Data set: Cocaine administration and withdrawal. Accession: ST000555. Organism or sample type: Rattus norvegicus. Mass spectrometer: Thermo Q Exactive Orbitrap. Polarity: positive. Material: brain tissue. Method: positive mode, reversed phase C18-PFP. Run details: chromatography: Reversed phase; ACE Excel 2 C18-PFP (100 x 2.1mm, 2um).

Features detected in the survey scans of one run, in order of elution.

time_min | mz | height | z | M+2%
3.83 | 157.2 | 4.8e4 | - | -
3.83 | 548.6 | 2.9e4 | - | -
3.84 | 725.0 | 6.7e4 | 1 | -
3.84 | 405.1 | 3.9e4 | - | -
3.84 | 886.9 | 3.9e4 | - | -
3.84 | 972.3 | 3.0e4 | - | -
3.84 | 716.9 | 2.7e4 | - | -
3.85 | 334.2 | 9.7e4 | - | -
3.85 | 628.4 | 7.4e4 | 1 | -
3.85 | 404.1 | 6.9e4 | - | -
3.85 | 352.2 | 6.9e4 | 1 | 19
3.85 | 627.1 | 6.4e4 | - | -
3.85 | 725.4 | 4.9e4 | 1 | -
3.85 | 926.2 | 4.8e4 | 1 | -
3.85 | 403.1 | 4.4e4 | - | -
3.85 | 391.1 | 4.0e4 | - | -
3.85 | 335.2 | 3.9e4 | - | -
3.85 | 956.8 | 3.8e4 | 1 | -
3.85 | 481.6 | 3.7e4 | - | -
3.85 | 412.2 | 3.7e4 | - | -
3.85 | 392.1 | 3.5e4 | 1 | -
3.85 | 921.3 | 3.3e4 | - | -
3.85 | 928.4 | 3.3e4 | - | -
3.85 | 413.2 | 3.1e4 | - | -
3.85 | 633.2 | 2.8e4 | - | -
3.85 | 419.1 | 2.7e4 | - | -
3.85 | 480.9 | 1.1e5 | 1 | -
3.85 | 626.0 | 9.3e4 | - | -
3.85 | 401.1 | 9.0e4 | - | -
3.85 | 317.4 | 8.9e4 | - | -
3.85 | 625.0 | 7.8e4 | - | -
3.85 | 619.9 | 7.7e4 | 1 | -
3.85 | 325.3 | 6.0e4 | 1 | -
3.85 | 402.1 | 5.9e4 | - | -
3.85 | 619.0 | 5.0e4 | - | -
3.85 | 922.8 | 4.9e4 | - | -
3.85 | 472.1 | 4.7e4 | - | -
3.85 | 621.8 | 4.3e4 | - | -
3.85 | 920.9 | 3.9e4 | - | -
3.85 | 414.2 | 3.9e4 | - | -
3.85 | 960.0 | 3.7e4 | - | -
3.85 | 657.1 | 3.7e4 | - | -
3.85 | 411.2 | 3.7e4 | - | -
3.85 | 400.4 | 3.4e4 | - | -
3.85 | 929.0 | 3.4e4 | - | -
3.85 | 920.2 | 3.4e4 | - | -
3.85 | 406.2 | 3.3e4 | - | -
3.85 | 935.1 | 3.3e4 | - | -
3.85 | 919.5 | 3.2e4 | - | -
3.85 | 636.0 | 3.2e4 | - | -
3.85 | 134.3 | 2.9e4 | - | -
3.85 | 658.1 | 2.8e4 | - | -
3.86 | 491.8 | 4.3e4 | - | -
3.86 | 410.2 | 4.1e4 | - | -
3.86 | 650.3 | 3.4e4 | - | -
3.86 | 624.2 | 3.4e4 | - | -
3.86 | 630.8 | 3.2e4 | - | -
3.86 | 651.1 | 3.1e4 | - | -
3.86 | 386.2 | 3.1e4 | - | -
3.86 | 418.1 | 3.0e4 | - | -
3.86 | 925.1 | 2.8e4 | - | -
3.86 | 330.2 | 2.7e4 | - | -
3.87 | 970.8 | 4.4e4 | - | -
3.87 | 173.1 | 8.4e4 | - | -
3.87 | 222.1 | 4.6e4 | - | -
3.88 | 190.1 | 3.9e4 | - | -
3.89 | 146.3 | 7.4e4 | - | -
3.89 | 848.2 | 4.5e4 | 1 | -
3.89 | 973.6 | 4.2e4 | - | -
3.89 | 164.1 | 7.9e4 | - | -
3.89 | 504.3 | 5.4e4 | - | -
3.89 | 847.3 | 4.0e4 | - | -
3.89 | 981.5 | 3.9e4 | - | -
3.90 | 502.9 | 7.5e4 | - | -
3.90 | 810.6 | 3.8e4 | 1 | -
3.90 | 494.3 | 3.5e4 | - | -
3.90 | 283.9 | 3.4e4 | - | -
3.90 | 883.8 | 3.3e4 | - | -
3.90 | 797.9 | 3.1e4 | - | -
3.90 | 749.8 | 3.0e4 | - | -
3.90 | 862.8 | 2.8e4 | 1 | -
3.91 | 306.2 | 9.8e4 | 1 | 17
3.91 | 159.2 | 6.4e4 | - | -
3.91 | 972.2 | 6.2e4 | 1 | -
3.91 | 212.9 | 5.6e4 | - | -
3.91 | 177.0 | 5.2e4 | - | -
3.91 | 846.4 | 4.3e4 | - | -
3.91 | 966.4 | 3.7e4 | - | -
3.91 | 912.1 | 3.5e4 | - | -
3.91 | 988.8 | 3.2e4 | - | -
3.91 | 672.5 | 3.1e4 | 1 | -
3.91 | 179.1 | 3.1e4 | - | -
3.91 | 911.2 | 2.9e4 | - | -
3.91 | 845.6 | 2.8e4 | - | -
3.91 | 274.1 | 2.7e4 | - | -
3.92 | 970.4 | 8.8e4 | - | -
3.92 | 211.3 | 7.3e4 | - | -
3.92 | 293.0 | 6.6e4 | - | -
3.92 | 972.7 | 6.3e4 | - | -
3.92 | 294.1 | 5.0e4 | - | -
3.92 | 148.2 | 4.0e4 | - | -
3.92 | 938.2 | 4.0e4 | 1 | -
3.92 | 903.8 | 3.9e4 | - | -
3.92 | 795.7 | 3.7e4 | - | -
3.92 | 642.1 | 3.6e4 | - | -
3.92 | 974.8 | 3.4e4 | - | -
3.92 | 852.6 | 3.4e4 | - | -
3.92 | 962.0 | 3.3e4 | - | -
3.92 | 844.5 | 3.2e4 | - | -
3.92 | 961.0 | 3.0e4 | - | -
3.92 | 869.9 | 2.9e4 | - | -
3.92 | 977.8 | 2.7e4 | - | -
3.92 | 837.4 | 2.7e4 | 1 | -
3.92 | 904.7 | 7.3e4 | 1 | -
3.92 | 217.1 | 6.3e4 | - | -
3.92 | 912.6 | 6.1e4 | 1 | -
3.92 | 969.2 | 5.4e4 | 1 | -
3.92 | 915.5 | 3.5e4 | - | -
3.92 | 856.3 | 3.5e4 | - | -
3.92 | 853.1 | 3.2e4 | - | -
3.92 | 883.4 | 3.0e4 | - | -
3.93 | 963.9 | 5.1e4 | - | -
3.93 | 898.2 | 4.8e4 | 1 | -
3.93 | 821.2 | 4.8e4 | - | -
3.93 | 839.6 | 3.8e4 | - | -
3.93 | 967.2 | 3.7e4 | - | -
3.93 | 694.4 | 3.2e4 | - | -
3.94 | 536.2 | 5.2e4 | - | -
3.94 | 317.2 | 5.2e4 | - | -
3.94 | 318.1 | 5.0e4 | - | -
3.94 | 778.8 | 2.8e4 | - | -
3.94 | 524.9 | 6.6e4 | - | -
3.94 | 203.1 | 5.2e4 | - | -
3.94 | 305.1 | 4.7e4 | - | -
3.94 | 824.4 | 4.4e4 | - | -
3.94 | 516.3 | 3.5e4 | - | -
3.94 | 902.8 | 3.3e4 | - | -
3.94 | 901.4 | 3.0e4 | - | -
3.94 | 857.1 | 3.0e4 | - | -
3.95 | 219.3 | 3.9e4 | - | -
3.95 | 822.4 | 3.8e4 | - | -
3.95 | 886.9 | 3.6e4 | - | -
3.95 | 779.5 | 3.2e4 | - | -
3.95 | 771.6 | 3.1e4 | - | -
3.95 | 225.1 | 2.9e4 | - | -
3.96 | 797.4 | 3.0e4 | - | -
3.97 | 885.3 | 3.0e4 | - | -
3.97 | 242.1 | 4.7e4 | - | -
3.98 | 538.3 | 5.0e4 | - | -
3.98 | 548.3 | 2.9e4 | - | -
3.98 | 428.3 | 2.9e4 | - | -
3.98 | 738.7 | 2.9e4 | - | -
3.99 | 95.1 | 6.6e4 | - | -
3.99 | 298.2 | 5.4e4 | - | -
3.99 | 558.0 | 3.9e4 | - | -
3.99 | 299.2 | 3.4e4 | - | -
3.99 | 877.5 | 2.7e4 | - | -
4.00 | 768.5 | 1.1e5 | - | -
4.00 | 775.8 | 4.8e4 | 1 | -
4.00 | 969.4 | 3.9e4 | - | -
4.00 | 789.9 | 3.8e4 | - | -
4.00 | 120.2 | 3.3e4 | - | -
4.00 | 964.7 | 3.2e4 | - | -
4.00 | 873.9 | 2.9e4 | - | -
4.01 | 773.8 | 7.6e4 | 1 | -
4.01 | 936.6 | 5.4e4 | - | -
4.01 | 786.2 | 5.4e4 | 1 | -
4.01 | 789.4 | 4.0e4 | - | -
4.01 | 961.8 | 3.6e4 | - | -
4.01 | 790.6 | 3.6e4 | 1 | -
4.01 | 906.7 | 3.3e4 | - | -
4.01 | 981.5 | 3.3e4 | 1 | -
4.01 | 803.1 | 2.8e4 | - | -
4.01 | 900.9 | 2.7e4 | - | -
4.01 | 788.7 | 3.8e4 | - | -
4.01 | 980.9 | 3.1e4 | - | -
4.01 | 334.2 | 3.1e4 | - | -
4.02 | 916.9 | 6.9e4 | - | -
4.02 | 957.0 | 5.1e4 | - | -
4.02 | 568.9 | 5.0e4 | 1 | -
4.02 | 391.3 | 4.5e4 | 1 | 30
4.03 | 951.9 | 9.0e4 | 1 | -
4.04 | 764.3 | 4.1e4 | - | -
4.04 | 956.4 | 3.7e4 | - | -
4.04 | 972.3 | 3.3e4 | - | -
4.04 | 979.1 | 3.1e4 | - | -
4.04 | 969.0 | 3.0e4 | - | -
4.04 | 974.2 | 2.7e4 | - | -
4.04 | 941.5 | 4.2e4 | - | -
4.04 | 174.2 | 3.9e4 | - | -
4.04 | 934.5 | 3.9e4 | - | -
4.04 | 971.5 | 2.7e4 | - | -
4.05 | 940.0 | 6.4e4 | 1 | -
4.05 | 948.2 | 5.6e4 | - | -
4.05 | 949.1 | 5.4e4 | 1 | -
4.05 | 592.2 | 4.1e4 | 1 | -
4.05 | 407.4 | 3.3e4 | - | -
4.05 | 919.5 | 2.8e4 | 1 | -
4.05 | 907.2 | 2.8e4 | - | -
4.06 | 591.0 | 5.8e4 | - | -
